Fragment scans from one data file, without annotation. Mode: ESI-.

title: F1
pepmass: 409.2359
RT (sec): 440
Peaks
78.959 26
152.996 100
409.232 69
//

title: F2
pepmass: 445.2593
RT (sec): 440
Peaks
445.259 100
//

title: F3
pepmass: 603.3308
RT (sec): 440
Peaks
603.331 100
//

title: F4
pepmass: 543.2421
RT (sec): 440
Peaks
399.327 23
400.330 7
415.285 4
443.317 100
444.320 32
445.323 5
511.304 4
543.242 9
//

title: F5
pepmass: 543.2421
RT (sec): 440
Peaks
99.926 19
115.921 13
116.929 36
372.177 2
386.156 3
415.159 2
416.167 11
525.232 8
543.243 100
//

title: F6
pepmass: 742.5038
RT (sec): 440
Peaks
125.097 15
126.101 5
152.996 7
168.007 2
187.098 26
188.101 9
223.001 2
241.012 15
242.015 3
255.233 27
256.236 5
279.233 57
281.249 10
742.511 100
//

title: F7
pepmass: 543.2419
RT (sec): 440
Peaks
99.926 100
115.921 31
116.929 84
386.156 6
416.166 14
525.232 14
543.242 67
//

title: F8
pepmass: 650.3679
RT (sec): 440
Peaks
650.368 100
//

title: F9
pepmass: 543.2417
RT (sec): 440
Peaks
99.926 100
115.921 35
116.929 84
386.156 6
416.166 12
525.232 12
543.242 50
//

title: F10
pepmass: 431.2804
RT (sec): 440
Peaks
431.280 100
//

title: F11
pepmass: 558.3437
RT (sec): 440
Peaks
115.921 27
116.929 37
339.200 5
369.301 6
399.327 21
400.330 6
431.280 34
432.284 9
443.317 100
444.320 31
461.327 5
475.306 43
476.310 14
543.242 9
//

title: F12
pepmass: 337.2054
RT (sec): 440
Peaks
337.205 100
//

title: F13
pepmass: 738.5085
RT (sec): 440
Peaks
738.508 100
//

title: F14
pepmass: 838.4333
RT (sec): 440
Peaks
838.433 100
//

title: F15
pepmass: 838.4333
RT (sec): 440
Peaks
78.959 13
99.926 4
114.949 3
115.921 4
141.960 6
152.996 5
179.892 7
196.895 11
279.233 29
459.125 3
540.183 3
778.389 9
820.422 6
838.433 100
//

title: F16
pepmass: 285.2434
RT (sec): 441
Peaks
239.238 26
285.244 100
//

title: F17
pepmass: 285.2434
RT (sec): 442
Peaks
285.243 100
//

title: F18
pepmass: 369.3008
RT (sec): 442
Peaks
369.301 100
//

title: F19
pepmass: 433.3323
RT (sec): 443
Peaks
78.959 27
152.996 47
315.270 12
317.285 10
371.335 9
415.323 32
433.336 100
//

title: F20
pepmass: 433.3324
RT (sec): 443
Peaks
78.959 4
152.996 24
415.323 32
433.336 100
//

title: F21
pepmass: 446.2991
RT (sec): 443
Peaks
329.285 8
330.288 50
374.278 7
402.309 33
446.301 100
//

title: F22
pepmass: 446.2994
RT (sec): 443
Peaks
329.285 8
330.289 45
374.278 5
402.309 32
446.301 100
//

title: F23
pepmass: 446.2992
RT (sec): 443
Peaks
328.273 12
329.285 18
330.289 100
402.309 52
446.300 84
//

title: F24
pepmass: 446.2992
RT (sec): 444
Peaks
433.332 59
434.335 19
439.306 16
441.301 42
442.305 11
446.299 100
//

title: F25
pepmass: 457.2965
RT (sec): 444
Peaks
457.296 100
//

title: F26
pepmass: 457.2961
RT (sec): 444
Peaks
395.296 8
413.306 9
439.286 51
457.299 100
//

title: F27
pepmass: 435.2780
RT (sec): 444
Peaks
427.285 10
431.280 100
432.283 30
435.278 48
//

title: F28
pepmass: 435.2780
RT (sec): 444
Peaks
78.959 10
96.960 15
152.996 59
355.322 19
435.280 100
//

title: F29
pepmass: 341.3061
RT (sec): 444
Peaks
297.279 2
341.307 100
//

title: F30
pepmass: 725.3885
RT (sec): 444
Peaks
725.388 100
//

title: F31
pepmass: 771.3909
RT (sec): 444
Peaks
771.391 100
//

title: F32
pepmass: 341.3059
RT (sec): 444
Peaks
297.277 3
341.306 100
//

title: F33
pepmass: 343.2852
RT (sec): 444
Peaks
72.993 41
343.285 100
//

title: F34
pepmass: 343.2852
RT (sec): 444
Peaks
72.993 39
343.286 100
//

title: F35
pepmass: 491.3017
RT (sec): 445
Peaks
107.050 15
261.223 13
367.301 6
429.302 100
491.299 54
//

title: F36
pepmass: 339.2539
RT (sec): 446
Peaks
339.254 100
//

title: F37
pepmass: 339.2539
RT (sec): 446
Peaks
295.264 70
339.254 100
//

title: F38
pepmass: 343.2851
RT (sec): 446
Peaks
72.993 16
343.286 100
//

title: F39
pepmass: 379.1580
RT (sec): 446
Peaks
99.926 22
115.921 12
116.929 27
375.126 2
379.158 100
//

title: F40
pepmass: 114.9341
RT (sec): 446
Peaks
97.931 25
99.926 6
114.934 100
//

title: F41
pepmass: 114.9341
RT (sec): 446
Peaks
97.931 25
99.926 8
114.934 100
//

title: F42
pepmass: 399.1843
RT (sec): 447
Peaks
99.926 27
115.921 39
116.929 100
369.174 4
399.185 38
//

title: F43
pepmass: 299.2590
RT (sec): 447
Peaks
59.014 84
299.259 100
//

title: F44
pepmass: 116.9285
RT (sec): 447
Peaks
99.926 26
100.926 2
116.929 100
//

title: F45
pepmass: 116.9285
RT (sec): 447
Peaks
99.926 34
100.926 2
116.929 100
//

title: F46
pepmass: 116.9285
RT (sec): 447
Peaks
99.926 24
100.926 1
116.929 100
//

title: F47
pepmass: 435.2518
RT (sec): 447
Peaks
435.252 100
//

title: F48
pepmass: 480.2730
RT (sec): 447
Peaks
480.273 100
//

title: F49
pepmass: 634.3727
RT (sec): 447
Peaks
634.373 100
//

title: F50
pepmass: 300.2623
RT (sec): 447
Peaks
116.928 100
117.929 11
118.927 3
295.264 2
300.262 34
//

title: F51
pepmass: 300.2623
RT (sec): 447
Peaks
59.013 51
60.017 7
300.263 100
//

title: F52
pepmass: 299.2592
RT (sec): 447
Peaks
59.014 47
299.260 100
//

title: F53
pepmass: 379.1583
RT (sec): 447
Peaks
99.926 25
115.921 14
116.929 31
375.127 2
379.159 100
//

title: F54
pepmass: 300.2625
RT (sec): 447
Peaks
59.014 50
60.017 6
300.263 100
//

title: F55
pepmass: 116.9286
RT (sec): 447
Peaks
99.926 16
100.926 1
116.929 100
//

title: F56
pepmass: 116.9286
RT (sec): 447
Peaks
99.926 16
100.926 1
116.929 100
//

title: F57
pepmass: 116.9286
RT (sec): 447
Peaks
99.926 15
100.926 1
116.929 100
//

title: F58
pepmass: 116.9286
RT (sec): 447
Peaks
99.926 17
100.926 1
116.929 100
//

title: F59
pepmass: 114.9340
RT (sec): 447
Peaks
113.926 76
114.934 100
//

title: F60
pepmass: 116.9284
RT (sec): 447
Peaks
113.926 4
114.934 5
116.928 100
//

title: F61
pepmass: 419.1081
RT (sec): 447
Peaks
383.133 100
//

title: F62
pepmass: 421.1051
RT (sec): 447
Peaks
421.278 100
//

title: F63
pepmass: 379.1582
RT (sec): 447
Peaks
113.926 3
114.934 4
115.921 63
116.928 80
117.929 10
299.259 100
300.262 20
325.238 10
326.242 2
379.158 27
//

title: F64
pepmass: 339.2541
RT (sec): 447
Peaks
295.265 72
339.254 100
//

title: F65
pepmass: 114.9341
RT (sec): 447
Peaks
97.931 16
99.926 5
114.934 100
//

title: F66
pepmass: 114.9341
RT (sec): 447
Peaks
97.931 17
99.926 5
114.934 100
//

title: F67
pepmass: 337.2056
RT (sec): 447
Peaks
75.009 2
96.960 7
337.206 100
//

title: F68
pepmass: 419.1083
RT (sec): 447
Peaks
384.312 100
385.315 24
386.318 3
419.108 55
//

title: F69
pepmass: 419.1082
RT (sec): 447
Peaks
383.133 100
//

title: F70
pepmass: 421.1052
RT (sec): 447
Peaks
279.233 72
383.134 32
385.129 100
421.107 52
//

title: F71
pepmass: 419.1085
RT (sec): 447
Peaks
383.132 100
//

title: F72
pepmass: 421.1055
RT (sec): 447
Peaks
279.233 96
385.129 100
//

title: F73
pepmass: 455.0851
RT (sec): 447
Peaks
109.066 43
343.288 37
383.133 47
419.109 100
//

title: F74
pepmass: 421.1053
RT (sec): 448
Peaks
421.277 100
//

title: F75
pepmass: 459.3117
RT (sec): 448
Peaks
339.270 30
459.313 100
//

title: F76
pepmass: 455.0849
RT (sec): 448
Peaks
109.066 100
//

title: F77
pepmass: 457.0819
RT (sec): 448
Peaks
439.285 100
//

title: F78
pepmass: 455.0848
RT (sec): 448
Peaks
384.312 100
385.315 25
386.318 3
419.108 68
420.111 12
421.105 88
422.109 16
423.102 41
424.105 7
425.099 8
438.322 25
439.326 6
455.085 27
//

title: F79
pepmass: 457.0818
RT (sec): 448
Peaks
383.132 24
385.129 38
419.108 19
421.105 100
439.285 34
//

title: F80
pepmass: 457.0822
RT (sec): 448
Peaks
383.132 26
385.128 36
413.304 27
421.105 100
439.286 68
//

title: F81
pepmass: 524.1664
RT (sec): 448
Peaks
524.166 100
//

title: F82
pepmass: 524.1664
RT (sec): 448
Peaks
126.905 100
480.141 19
524.167 53
//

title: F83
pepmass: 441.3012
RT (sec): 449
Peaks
441.301 100
//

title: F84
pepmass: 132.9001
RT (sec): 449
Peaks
115.921 65
132.900 100
//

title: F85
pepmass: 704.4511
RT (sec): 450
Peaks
704.451 100
//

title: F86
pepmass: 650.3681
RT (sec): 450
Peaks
650.368 100
//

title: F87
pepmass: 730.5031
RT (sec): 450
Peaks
730.503 100
//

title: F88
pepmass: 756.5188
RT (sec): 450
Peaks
756.519 100
//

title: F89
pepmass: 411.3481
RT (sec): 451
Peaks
411.348 100
//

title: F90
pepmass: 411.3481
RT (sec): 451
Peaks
365.343 8
411.350 100
//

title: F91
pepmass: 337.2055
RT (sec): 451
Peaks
337.206 100
//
